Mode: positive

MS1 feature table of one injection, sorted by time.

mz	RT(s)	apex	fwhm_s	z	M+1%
620.597	912	7.7e1	4	-	-
110.522	912	1.8e1	3	-	-
570.461	912	1.7e1	4	-	-
165.985	912	2.4e1	6	-	-
546.478	913	6.1e1	4	-	-
660.638	913	5.8e1	4	-	-
466.435	913	4.9e1	4	-	-
504.459	913	3.9e1	6	-	-
513.518	913	3.7e1	3	-	-
649.628	913	3.5e1	3	-	-
500.507	913	2.9e1	4	-	-
103.959	913	2.1e1	10	-	-
610.603	914	7.6e1	7	-	-
100.009	914	5.7e1	4	-	-
521.490	914	3.5e1	3	-	-
450.412	914	1.4e1	5	-	-
539.530	915	6.0e1	4	-	-
706.705	915	2.5e1	4	-	-
532.487	916	7.4e1	7	-	-
100.013	916	6.1e1	3	-	-
614.568	916	5.5e1	9	-	-
511.512	916	5.2e1	6	-	-
114.015	916	2.8e1	7	-	-
648.644	916	7.6e1	5	-	-
634.636	916	7.0e1	2	-	-
506.481	916	6.8e1	5	-	-
676.657	917	4.0e1	5	-	-
593.586	917	5.7e1	15	-	-
101.512	918	3.7e1	4	-	-
546.486	918	7.0e1	6	-	-
553.558	918	6.6e1	5	-	-
680.688	918	3.9e1	3	-	-
181.995	918	1.3e1	5	-	-
544.498	919	5.3e1	6	-	-
470.448	919	2.9e1	5	-	-
113.961	919	2.8e1	3	-	-
616.578	919	7.3e1	4	-	-
648.636	919	6.8e1	4	-	-
637.645	919	4.7e1	4	-	-
493.470	919	2.9e1	5	-	-
619.589	920	5.3e1	4	-	-
535.509	920	4.8e1	6	-	-
533.496	920	4.5e1	3	-	-
480.459	920	6.1e1	5	-	-
658.627	920	4.8e1	4	-	-
146.980	920	4.6e1	6	-	-
519.448	920	3.3e1	3	-	-
101.015	920	2.8e1	5	-	-
623.635	921	5.3e1	4	-	-
553.549	921	8.0e1	3	-	-
565.543	921	7.7e1	4	-	-
113.521	921	1.9e1	4	-	-
494.475	922	7.7e1	4	-	-
498.506	922	7.6e1	9	-	-
549.507	922	7.1e1	7	-	-
712.710	922	2.9e1	3	-	-
558.520	923	5.9e1	4	-	-
642.559	923	4.1e1	6	-	-
496.482	923	8.6e1	5	-	-
547.490	923	4.2e1	4	-	-
545.453	923	2.8e1	4	-	-
111.277	923	1.4e1	5	-	-
114.015	924	3.1e1	5	-	-
726.703	924	2.4e1	6	-	-
256.918	924	2.2e1	4	-	-
103.956	924	2.1e1	5	-	-
532.492	925	6.6e1	3	-	-
113.968	925	4.0e1	4	-	-
111.282	925	2.0e1	6	-	-
692.704	925	4.0e1	3	-	-
102.088	925	1.8e1	7	-	-
650.656	926	8.3e1	7	-	-
638.653	926	7.5e1	9	-	-
647.617	926	4.2e1	6	-	-
784.601	926	1.8e1	5	-	-
144.986	926	8.4e1	29	-	-
100.014	926	4.9e1	3	-	-
704.689	926	4.4e1	4	-	-
519.467	926	2.4e1	5	-	-
539.525	927	7.0e1	8	-	-
241.884	927	2.5e1	6	-	-
586.538	927	7.9e1	12	-	-
509.483	928	7.4e1	6	-	-
101.010	928	2.4e1	8	-	-
563.538	928	6.8e1	3	-	-
561.502	928	5.1e1	9	-	-
101.507	928	3.5e1	5	-	-
243.891	928	3.4e1	7	-	-
429.319	928	1.6e1	3	-	-
630.587	929	7.2e1	4	-	-
664.653	929	6.8e1	3	-	-
633.608	929	6.4e1	5	-	-
656.599	929	5.4e1	6	-	-
145.953	929	3.5e1	6	-	-
450.395	929	1.7e1	4	-	-
603.578	930	6.5e1	6	-	-
655.649	930	1.9e1	5	-	-
457.317	930	3.0e1	5	-	-
674.644	931	6.9e1	4	-	-
497.492	931	4.0e1	4	-	-
443.310	931	1.8e1	4	-	-
145.981	931	1.8e1	4	-	-
609.614	932	6.8e1	5	-	-
158.969	932	3.8e1	8	-	-
684.636	932	3.6e1	9	-	-
607.574	932	5.3e1	6	-	-
671.650	932	2.6e1	4	-	-
583.573	933	5.3e1	4	-	-
605.574	933	8.6e1	11	-	-
539.540	933	7.5e1	6	-	-
114.019	934	3.5e1	3	-	-
642.570	934	4.9e1	3	-	-
100.013	934	4.6e1	18	-	-
500.498	934	3.5e1	5	-	-
609.607	935	7.1e1	5	-	-
101.510	935	2.8e1	5	-	-
593.584	936	7.1e1	5	-	-
494.464	937	7.4e1	4	-	-
672.636	937	6.9e1	5	-	-
547.488	937	4.7e1	6	-	-
506.467	938	7.0e1	7	-	-
627.668	938	2.6e1	4	-	-
466.434	938	3.2e1	8	-	-
595.589	939	7.6e1	8	-	-
615.576	939	4.8e1	5	-	-
491.461	939	1.7e1	4	-	-
502.410	939	1.6e1	5	-	-
530.469	939	4.1e1	3	-	-
494.474	940	7.5e1	6	-	-
226.954	940	4.6e1	3	-	-
505.427	940	2.2e1	4	-	-
589.538	940	7.2e1	10	-	-
339.337	940	6.5e1	4	-	-
591.574	941	8.5e1	4	-	-
642.599	941	8.0e1	13	-	-
549.528	941	7.0e1	2	-	-
385.341	941	5.6e1	4	-	-
518.473	941	5.2e1	6	-	-
547.506	941	4.6e1	5	-	-
672.656	942	8.4e1	5	-	-
537.511	942	5.8e1	5	-	-
544.529	942	3.0e1	5	-	-
496.481	943	8.6e1	4	-	-
649.650	943	6.0e1	5	-	-
146.981	943	5.1e1	4	-	-
669.646	943	2.4e1	4	-	-
499.559	943	1.6e1	7	-	-
223.990	943	8.4e1	6	-	-
140.998	943	6.7e1	10	-	-
681.673	943	3.9e1	6	-	-
571.486	943	2.8e1	5	-	-
674.662	944	8.3e1	7	-	-
690.684	944	6.7e1	3	-	-
511.496	944	5.3e1	7	-	-
587.539	944	4.1e1	3	-	-
113.015	944	6.5e1	8	-	-
525.527	944	6.4e1	2	-	-
627.533	944	2.4e1	3	-	-
572.523	945	7.6e1	3	-	-
523.501	945	6.9e1	5	-	-
506.462	945	6.4e1	6	-	-
691.518	945	1.7e1	4	-	-
504.442	946	3.2e1	8	-	-
537.517	947	7.8e1	5	-	-
595.650	947	4.4e1	5	-	-
677.648	947	4.3e1	4	-	-
641.655	947	3.2e1	3	-	-
635.631	947	7.2e1	6	-	-
535.497	947	5.2e1	7	-	-
532.491	948	7.6e1	6	-	-
672.645	948	7.0e1	5	-	-
609.617	948	8.4e1	3	-	-
113.019	948	6.3e1	4	-	-
668.706	948	2.5e1	4	-	-
645.604	949	5.5e1	8	-	-
139.993	949	6.6e1	14	-	-
690.668	950	6.8e1	3	-	-
100.010	950	2.6e1	12	-	-
103.960	950	2.3e1	2	-	-
542.530	950	5.5e1	5	-	-
611.484	951	1.7e1	4	-	-
549.522	951	6.9e1	3	-	-
659.617	951	4.6e1	4	-	-
441.333	951	4.5e1	6	-	-
674.660	952	8.4e1	4	-	-
663.660	952	7.4e1	6	-	-
649.647	952	6.7e1	3	-	-
640.674	952	5.2e1	3	-	-
494.470	952	6.9e1	5	-	-
482.472	952	5.4e1	5	-	-
661.642	952	5.0e1	5	-	-
539.544	953	7.8e1	4	-	-
549.507	953	5.7e1	4	-	-
456.457	953	3.0e1	6	-	-
688.657	953	7.8e1	4	-	-
497.484	953	4.5e1	4	-	-
468.441	953	3.8e1	5	-	-
719.741	953	2.9e1	6	-	-
672.638	954	8.0e1	8	-	-
633.606	954	7.5e1	2	-	-
